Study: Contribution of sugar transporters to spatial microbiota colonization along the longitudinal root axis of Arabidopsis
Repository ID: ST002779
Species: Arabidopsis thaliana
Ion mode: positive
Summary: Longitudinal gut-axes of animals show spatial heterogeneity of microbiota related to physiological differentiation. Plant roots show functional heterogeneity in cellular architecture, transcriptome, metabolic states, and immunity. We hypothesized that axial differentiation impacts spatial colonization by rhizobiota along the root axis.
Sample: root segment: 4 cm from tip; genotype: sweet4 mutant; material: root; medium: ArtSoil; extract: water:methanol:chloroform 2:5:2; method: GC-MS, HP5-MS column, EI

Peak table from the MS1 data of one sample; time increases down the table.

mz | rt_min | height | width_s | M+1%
145.0 | 24.67 | 1.6e3 | 3 | -
503.1 | 24.67 | 5.3e3 | 3 | 51
361.1 | 24.68 | 1.7e3 | 3 | -
371.1 | 24.68 | 1.3e3 | 3 | 33
361.1 | 24.76 | 1.5e3 | 3 | 38
204.0 | 24.76 | 2.6e3 | 5 | -
72.0 | 24.87 | 1.4e3 | 35 | -
143.0 | 24.87 | 1.5e3 | 6 | -
156.9 | 24.89 | 1.4e3 | 43 | -
219.1 | 24.94 | 5.0e3 | 3 | 21
236.1 | 24.94 | 4.0e3 | 3 | -
98.0 | 24.94 | 1.3e3 | 18 | -
179.0 | 24.94 | 5.1e3 | 3 | -
488.4 | 24.94 | 2.5e3 | 2 | 39
238.0 | 24.94 | 2.1e3 | 3 | -
203.0 | 24.94 | 1.5e3 | 3 | -
113.0 | 24.94 | 1.4e3 | 4 | -
71.1 | 24.95 | 4.0e3 | 5 | -
85.1 | 24.95 | 3.3e3 | 4 | -
180.0 | 24.95 | 1.4e3 | 3 | -
237.0 | 24.95 | 2.0e3 | 3 | -
99.0 | 24.95 | 1.4e3 | 7 | -
157.0 | 24.99 | 1.3e3 | 6 | -
67.0 | 25.19 | 1.9e3 | 9 | -
385.2 | 25.45 | 1.3e3 | 6 | 35
129.0 | 25.45 | 4.4e3 | 8 | -
332.0 | 25.47 | 2.2e3 | 20 | -
145.0 | 25.47 | 1.8e3 | 6 | -
158.0 | 25.69 | 1.6e3 | 12 | -
156.0 | 25.80 | 2.1e3 | 60 | -
429.1 | 25.82 | 8.3e3 | 4 | -
356.1 | 25.82 | 5.0e3 | 4 | -
504.1 | 25.82 | 1.8e3 | 3 | -
401.0 | 25.82 | 1.7e3 | 4 | -
295.1 | 25.83 | 5.2e3 | 4 | -
222.0 | 25.83 | 4.4e3 | 3 | -
430.1 | 25.83 | 3.3e3 | 4 | -
503.1 | 25.83 | 2.9e3 | 3 | -
431.1 | 25.83 | 2.8e3 | 4 | -
403.0 | 25.83 | 1.3e3 | 30 | -
